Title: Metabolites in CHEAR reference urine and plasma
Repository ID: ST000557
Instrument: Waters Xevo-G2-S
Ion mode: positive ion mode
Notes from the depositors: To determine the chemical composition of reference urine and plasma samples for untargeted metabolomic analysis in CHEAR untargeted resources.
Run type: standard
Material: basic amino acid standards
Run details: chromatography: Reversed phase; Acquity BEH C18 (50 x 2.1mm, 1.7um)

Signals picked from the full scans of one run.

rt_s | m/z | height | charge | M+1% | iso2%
463 | 178.124 | 2.6e3 | - | - | -
463 | 311.253 | 2.3e3 | - | - | -
463 | 296.032 | 2.1e3 | - | - | -
463 | 111.522 | 1.8e3 | - | - | -
465 | 539.043 | 5.6e4 | 1 | 26 | 28
465 | 438.116 | 1.7e4 | - | - | -
465 | 440.113 | 7.5e3 | - | - | -
465 | 338.342 | 6.9e3 | - | - | -
465 | 184.985 | 3.8e3 | - | - | -
465 | 437.102 | 2.8e3 | - | - | -
465 | 542.052 | 2.3e3 | 1 | 28 | -
466 | 537.047 | 7.5e4 | - | - | -
466 | 540.068 | 4.3e3 | - | - | -
466 | 131.531 | 3.8e3 | - | - | -
466 | 440.097 | 3.0e3 | - | - | -
466 | 274.043 | 3.0e3 | - | - | -
466 | 156.079 | 2.0e3 | - | - | -
466 | 423.089 | 1.9e3 | - | - | -
466 | 128.059 | 1.8e3 | - | - | -
466 | 286.906 | 1.8e3 | - | - | -
467 | 172.112 | 1.6e4 | - | - | -
467 | 131.535 | 4.7e3 | - | - | -
467 | 253.078 | 2.0e3 | - | - | -
467 | 378.293 | 2.0e3 | - | - | -
467 | 168.081 | 1.9e3 | - | - | -
468 | 157.089 | 6.3e3 | 1 | 17 | -
468 | 269.996 | 5.9e3 | - | - | -
469 | 576.332 | 4.3e5 | 1 | 39 | 8
469 | 531.274 | 1.6e5 | 1 | 35 | -
469 | 553.256 | 7.2e4 | 1 | 28 | 4
469 | 548.299 | 3.6e4 | - | - | -
469 | 284.911 | 3.6e3 | - | - | -
469 | 191.050 | 3.6e3 | - | - | -
469 | 557.302 | 3.4e3 | - | - | -
469 | 133.056 | 2.1e3 | - | - | -
470 | 450.324 | 3.3e3 | - | - | -
470 | 133.064 | 2.9e3 | - | - | -
470 | 103.956 | 2.6e3 | - | - | -
471 | 270.277 | 6.3e3 | - | - | -
471 | 271.979 | 1.8e3 | - | - | -
472 | 659.287 | 8.7e4 | - | - | -
472 | 174.090 | 2.1e3 | - | - | -
473 | 628.499 | 2.2e4 | 1 | 35 | -
473 | 279.092 | 1.1e4 | - | - | -
473 | 672.510 | 1.0e4 | 1 | 67 | -
473 | 425.287 | 7.4e3 | - | - | -
473 | 274.027 | 4.8e3 | - | - | -
473 | 717.547 | 4.3e3 | - | - | -
473 | 684.363 | 2.3e3 | 1 | 44 | -
474 | 633.449 | 1.2e4 | - | - | -
474 | 677.479 | 1.0e4 | - | - | -
474 | 144.983 | 9.3e3 | - | - | -
474 | 171.150 | 2.5e3 | - | - | -
475 | 633.481 | 5.1e3 | - | - | -
475 | 236.128 | 2.0e3 | - | - | -
476 | 353.266 | 1.9e5 | 1 | 20 | 2
476 | 683.543 | 7.4e4 | - | - | -
476 | 519.082 | 5.4e4 | - | - | -
476 | 501.375 | 2.5e4 | - | - | -
476 | 545.401 | 2.3e4 | - | - | -
476 | 331.284 | 1.1e4 | - | - | -
476 | 553.279 | 7.1e3 | - | - | -
476 | 590.430 | 6.9e3 | - | - | -
476 | 237.043 | 5.9e3 | 1 | 16 | -
476 | 269.987 | 4.6e3 | - | - | -
476 | 239.239 | 2.4e3 | - | - | -
476 | 450.317 | 2.3e3 | - | - | -
477 | 553.254 | 4.0e4 | - | - | -
477 | 457.348 | 2.5e4 | 1 | 24 | -
477 | 539.057 | 3.1e3 | - | - | -
477 | 555.267 | 2.7e3 | - | - | -
477 | 406.337 | 2.2e3 | - | - | -
477 | 709.544 | 2.2e3 | - | - | -
477 | 301.071 | 2.0e3 | - | - | -
477 | 531.475 | 1.9e3 | - | - | -
478 | 436.396 | 7.0e3 | - | - | -
478 | 480.423 | 5.1e3 | - | - | -
478 | 452.338 | 4.0e3 | - | - | -
478 | 408.362 | 3.9e3 | - | - | -
478 | 274.035 | 2.6e3 | - | - | -
478 | 452.360 | 2.3e3 | - | - | -
479 | 531.273 | 1.7e4 | - | - | -
479 | 269.994 | 4.8e3 | - | - | -
479 | 118.087 | 4.3e3 | - | - | -
479 | 146.980 | 4.2e3 | - | - | -
479 | 576.358 | 3.9e3 | - | - | -
479 | 539.033 | 3.5e3 | - | - | -
479 | 406.329 | 3.2e3 | - | - | -
479 | 269.977 | 3.0e3 | - | - | -
479 | 284.914 | 2.2e3 | - | - | -
479 | 121.967 | 1.9e3 | - | - | -
480 | 358.368 | 1.1e5 | - | - | -
480 | 537.045 | 1.6e4 | - | - | -
480 | 540.050 | 2.2e3 | - | - | -
484 | 1111.572 | 1.9e3 | - | - | -
490 | 1112.558 | 4.2e3 | - | - | -
490 | 556.200 | 1.8e3 | - | - | -
494 | 558.297 | 2.1e3 | - | - | -
495 | 1112.543 | 3.8e3 | - | - | -
496 | 1111.523 | 3.6e3 | - | - | -
508 | 272.032 | 1.2e4 | - | - | -
508 | 271.036 | 3.5e3 | - | - | -
508 | 255.010 | 3.1e3 | 1 | 10 | -
509 | 1111.594 | 3.2e3 | - | - | -
510 | 557.304 | 7.6e3 | - | - | -
511 | 1112.581 | 2.8e3 | 1 | 39 | -
512 | 557.278 | 2.8e4 | - | - | -
512 | 1111.546 | 1.0e4 | - | - | -
512 | 1112.519 | 2.6e3 | - | - | -
513 | 1113.539 | 1.9e3 | - | - | -
519 | 578.243 | 2.3e3 | - | - | -
524 | 1112.578 | 2.4e3 | - | - | -
526 | 556.194 | 2.0e3 | - | - | -
529 | 255.012 | 2.2e3 | - | - | -
537 | 1111.531 | 8.9e3 | 1 | 64 | -
537 | 1111.590 | 3.6e3 | - | - | -
537 | 271.037 | 2.8e3 | - | - | -
540 | 558.269 | 2.6e3 | - | - | -
544 | 1111.543 | 1.0e4 | 1 | 66 | -
544 | 578.258 | 8.0e3 | 1 | 25 | 3
544 | 297.618 | 1.8e3 | - | - | -
547 | 1112.577 | 2.3e3 | - | - | -
550 | 578.253 | 6.3e3 | - | - | -
550 | 272.018 | 2.0e3 | - | - | -
550 | 255.011 | 1.8e3 | - | - | -
552 | 271.044 | 2.0e3 | - | - | -
559 | 1112.590 | 2.1e3 | 1 | 25 | -
560 | 1112.525 | 3.1e3 | - | - | -
565 | 1111.560 | 3.3e3 | - | - | -
565 | 271.039 | 2.5e3 | - | - | -
572 | 1111.539 | 5.4e3 | - | - | -
575 | 1112.540 | 6.0e3 | - | - | -
575 | 579.273 | 2.0e3 | - | - | -
577 | 1112.569 | 2.8e3 | 1 | 45 | -
580 | 578.258 | 8.3e3 | - | - | -
580 | 1111.518 | 4.9e3 | - | - | -
580 | 558.275 | 3.8e3 | 1 | 18 | -
